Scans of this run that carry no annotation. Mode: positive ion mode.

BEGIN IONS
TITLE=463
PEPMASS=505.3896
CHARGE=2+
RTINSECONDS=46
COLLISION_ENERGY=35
133.086 100
173.455 48
173.464 67
177.112 59
185.820 12
189.188 12
199.125 27
221.138 35
224.625 11
298.814 15
344.332 15
362.223 42
375.206 13
400.247 13
400.770 15
547.329 15
591.358 22
635.386 22
652.413 13
669.578 14
956.664 14
1010.936 14
END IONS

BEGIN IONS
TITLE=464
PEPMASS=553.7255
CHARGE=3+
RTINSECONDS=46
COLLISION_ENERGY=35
144.865 9
148.271 9
150.790 7
173.461 100
177.112 11
220.631 8
221.138 16
223.064 17
229.592 9
327.201 11
348.277 9
355.069 27
370.982 11
371.102 21
528.342 9
922.840 10
END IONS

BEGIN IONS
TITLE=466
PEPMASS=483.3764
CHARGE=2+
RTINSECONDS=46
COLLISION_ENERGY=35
114.126 18
117.091 23
124.080 19
133.085 100
134.605 19
143.528 18
147.342 21
147.352 37
147.362 44
147.371 25
147.381 19
173.462 37
177.112 45
180.365 19
180.957 23
195.123 25
218.748 24
283.175 35
284.177 23
340.208 62
409.202 22
444.999 23
END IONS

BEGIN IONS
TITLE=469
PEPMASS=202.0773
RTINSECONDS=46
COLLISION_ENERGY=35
52.425 3
59.549 3
65.220 3
67.895 4
70.543 3
72.598 3
82.063 3
83.346 3
85.830 3
92.809 3
96.219 4
102.582 4
173.449 6
173.455 10
173.462 18
173.469 10
173.476 3
202.077 100
END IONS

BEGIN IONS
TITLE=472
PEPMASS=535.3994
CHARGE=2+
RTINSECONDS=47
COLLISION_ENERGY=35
110.098 21
133.085 100
147.348 65
147.356 63
147.367 55
147.377 31
170.933 29
173.456 34
173.463 44
177.112 47
219.574 28
223.161 35
244.921 32
278.237 32
342.972 33
351.443 32
384.359 34
385.528 37
406.752 45
422.459 34
623.602 39
1010.488 40
END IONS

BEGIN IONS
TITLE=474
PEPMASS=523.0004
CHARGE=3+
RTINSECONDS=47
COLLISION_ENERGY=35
133.085 78
142.519 15
146.931 15
149.669 14
151.529 15
166.551 15
173.456 100
173.465 69
177.111 74
199.125 28
221.138 50
242.391 15
244.297 19
245.322 16
343.205 17
501.860 22
632.529 20
END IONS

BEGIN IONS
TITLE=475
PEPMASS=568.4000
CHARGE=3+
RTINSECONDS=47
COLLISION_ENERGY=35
139.077 7
143.277 7
146.093 7
165.820 8
173.459 100
177.112 22
181.015 7
224.983 8
307.911 9
351.804 9
461.848 10
480.328 8
551.450 25
1349.592 12
1490.715 10
END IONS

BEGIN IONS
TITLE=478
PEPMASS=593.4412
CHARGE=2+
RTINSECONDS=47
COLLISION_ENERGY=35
133.085 100
134.089 33
147.338 27
147.348 62
147.358 58
147.367 33
147.376 29
167.416 26
173.460 64
177.112 33
221.849 30
256.715 30
292.359 28
316.379 28
459.859 30
482.295 29
596.001 32
724.734 33
756.515 29
781.666 31
1040.094 35
1046.191 28
END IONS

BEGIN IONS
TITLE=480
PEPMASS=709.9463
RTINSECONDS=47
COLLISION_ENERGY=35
87.044 24
89.060 100
89.931 9
95.127 11
133.087 48
151.807 9
171.819 8
177.113 27
221.139 13
254.000 10
268.780 10
280.026 10
367.894 9
383.143 12
438.166 9
495.268 13
496.272 12
539.694 9
582.122 9
598.980 9
608.395 17
664.459 24
END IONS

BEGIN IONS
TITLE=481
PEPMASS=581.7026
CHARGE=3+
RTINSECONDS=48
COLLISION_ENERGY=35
153.520 8
154.267 10
173.460 100
177.112 21
199.125 15
220.454 10
221.138 14
282.279 11
312.112 12
537.534 15
874.453 12
1468.807 12
END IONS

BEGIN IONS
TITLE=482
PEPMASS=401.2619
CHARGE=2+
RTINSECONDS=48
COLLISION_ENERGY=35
89.059 67
115.559 32
116.182 30
133.086 100
139.596 32
173.457 71
173.464 52
177.111 62
186.904 38
191.740 45
205.105 41
241.028 48
251.227 42
268.192 47
329.117 44
337.771 44
356.684 54
380.765 44
469.865 68
491.283 44
499.332 55
584.923 52
END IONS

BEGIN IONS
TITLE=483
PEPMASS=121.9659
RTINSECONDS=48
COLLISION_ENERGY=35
80.049 99
82.090 68
82.931 64
93.057 100
END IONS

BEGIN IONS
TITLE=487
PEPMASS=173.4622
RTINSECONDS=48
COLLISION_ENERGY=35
50.014 83
67.066 97
150.082 100
155.902 93
END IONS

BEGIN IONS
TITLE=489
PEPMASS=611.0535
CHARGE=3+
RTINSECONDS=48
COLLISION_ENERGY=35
149.938 8
150.886 8
173.460 100
177.111 16
182.773 8
184.691 9
273.677 11
275.930 11
384.193 9
415.727 10
505.371 11
1022.309 13
1190.312 12
1308.496 11
1532.776 12
1563.917 15
END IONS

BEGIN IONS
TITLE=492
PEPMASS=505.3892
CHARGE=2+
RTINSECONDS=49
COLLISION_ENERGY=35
123.201 7
133.085 100
158.268 8
159.788 7
173.456 72
173.466 23
177.112 43
185.195 8
213.700 9
221.138 26
228.362 8
243.151 17
306.327 10
320.676 9
359.081 10
362.223 33
403.296 9
446.701 11
503.307 12
652.410 12
676.912 10
816.642 10
END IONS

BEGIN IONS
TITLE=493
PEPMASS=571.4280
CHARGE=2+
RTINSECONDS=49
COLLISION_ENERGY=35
108.323 7
110.259 6
132.166 8
133.085 100
158.770 9
173.457 85
173.466 19
177.112 39
177.120 11
188.364 8
199.125 16
221.138 13
221.640 11
221.654 9
249.959 10
280.798 10
283.338 10
296.289 10
563.417 14
949.730 11
END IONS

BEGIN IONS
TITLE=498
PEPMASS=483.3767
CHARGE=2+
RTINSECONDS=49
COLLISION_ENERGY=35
133.085 90
143.738 18
152.161 17
156.861 20
160.240 17
167.828 17
173.455 96
173.464 100
194.583 18
202.747 21
221.138 41
223.723 18
223.999 19
228.913 19
240.768 18
261.292 22
264.838 22
283.175 26
349.246 22
447.984 27
466.384 28
838.771 23
END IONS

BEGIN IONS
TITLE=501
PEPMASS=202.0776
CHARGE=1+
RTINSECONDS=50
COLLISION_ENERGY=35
52.831 3
53.749 4
55.274 3
55.345 3
58.149 3
69.859 3
71.282 2
84.396 3
96.756 3
97.123 3
147.337 3
147.345 4
147.356 6
147.366 5
147.375 4
170.830 3
173.461 6
202.077 100
END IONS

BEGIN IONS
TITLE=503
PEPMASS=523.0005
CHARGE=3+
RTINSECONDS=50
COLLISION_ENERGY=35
133.086 100
144.117 15
153.554 16
154.583 17
173.459 49
177.112 49
199.124 24
221.138 42
224.221 20
846.504 23
952.787 27
1405.057 22
END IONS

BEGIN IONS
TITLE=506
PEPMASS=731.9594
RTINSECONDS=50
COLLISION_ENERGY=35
87.044 18
89.060 100
133.087 60
145.849 13
221.139 20
264.811 14
275.262 13
348.066 12
454.794 13
520.726 16
560.753 13
579.013 13
707.182 13
END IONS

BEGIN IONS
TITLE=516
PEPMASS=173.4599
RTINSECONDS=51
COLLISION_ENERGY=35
50.116 20
50.259 17
55.239 19
56.156 19
64.199 19
65.520 18
69.888 18
71.347 19
72.803 22
76.830 17
91.130 17
105.844 22
158.863 20
173.460 100
END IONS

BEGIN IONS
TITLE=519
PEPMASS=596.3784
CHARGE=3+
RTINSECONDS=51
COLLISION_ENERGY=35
147.342 29
147.350 48
147.359 52
147.368 40
147.377 25
153.115 18
173.462 45
177.112 42
221.138 38
222.266 21
317.749 30
381.615 23
481.172 22
579.484 100
715.756 29
736.220 27
738.214 27
1240.973 25
1291.338 25
1297.831 28
END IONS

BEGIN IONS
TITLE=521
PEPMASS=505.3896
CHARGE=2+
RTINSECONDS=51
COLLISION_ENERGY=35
133.085 98
136.272 12
159.640 11
169.953 11
173.455 86
173.464 100
177.112 59
186.754 12
199.126 14
221.138 30
229.280 11
283.175 14
318.684 15
361.239 14
362.222 46
362.723 18
430.714 13
440.295 14
459.279 15
548.334 16
599.372 14
992.730 19
END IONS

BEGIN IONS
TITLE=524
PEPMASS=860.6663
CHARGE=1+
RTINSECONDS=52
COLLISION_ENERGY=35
91.118 24
97.026 30
122.874 33
126.863 34
133.085 100
143.147 36
166.151 37
175.939 38
177.112 45
236.176 43
248.040 51
276.103 48
280.181 39
362.699 43
444.148 45
507.566 47
685.226 51
844.640 73
END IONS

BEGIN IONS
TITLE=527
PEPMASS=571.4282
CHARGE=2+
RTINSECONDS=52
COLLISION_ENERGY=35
117.091 9
133.085 78
134.089 10
154.778 8
157.934 9
168.182 8
173.458 100
173.467 21
177.112 28
199.124 10
216.140 8
221.138 14
261.870 10
376.214 11
426.784 10
428.764 12
434.785 11
465.361 10
563.416 15
636.386 10
682.682 12
1140.585 10
END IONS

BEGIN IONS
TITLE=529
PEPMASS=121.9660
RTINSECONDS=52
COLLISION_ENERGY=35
79.054 86
80.049 92
93.057 100
94.065 94
99.956 63
END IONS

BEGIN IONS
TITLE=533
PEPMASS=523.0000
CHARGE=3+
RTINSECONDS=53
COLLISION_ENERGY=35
133.085 42
136.703 7
152.147 9
155.539 7
173.453 31
173.463 100
176.993 9
177.112 30
211.601 9
221.138 23
243.151 19
309.501 10
314.785 9
391.203 10
469.648 9
517.885 9
637.319 9
702.260 10
769.631 9
1146.106 11
1279.343 12
END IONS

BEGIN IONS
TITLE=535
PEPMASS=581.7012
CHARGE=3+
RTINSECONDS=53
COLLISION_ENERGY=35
158.423 6
166.845 8
173.460 100
177.112 14
203.738 8
212.399 8
221.137 12
265.163 11
340.218 9
350.803 9
352.389 10
447.806 9
904.572 9
1037.146 9
END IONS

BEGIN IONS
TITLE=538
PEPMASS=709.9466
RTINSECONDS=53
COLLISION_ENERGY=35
87.044 36
89.060 100
133.086 74
177.113 33
179.081 10
221.139 19
495.478 10
496.271 20
525.465 11
562.709 11
664.463 31
END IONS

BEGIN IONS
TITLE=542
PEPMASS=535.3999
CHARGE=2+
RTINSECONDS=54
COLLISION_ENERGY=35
133.086 100
147.327 25
147.337 30
147.356 52
147.365 46
147.374 35
173.456 37
173.462 41
214.452 25
220.355 26
231.762 26
319.157 33
343.864 31
356.380 31
360.618 32
365.273 29
394.806 32
478.828 33
547.336 34
569.948 33
654.639 35
881.907 34
END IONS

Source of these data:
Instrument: Obitrap ID-X Tribrid
Method: HILIC, positive ESI, metabolomics
Run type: pooled QC
Sample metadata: material: Bone
Data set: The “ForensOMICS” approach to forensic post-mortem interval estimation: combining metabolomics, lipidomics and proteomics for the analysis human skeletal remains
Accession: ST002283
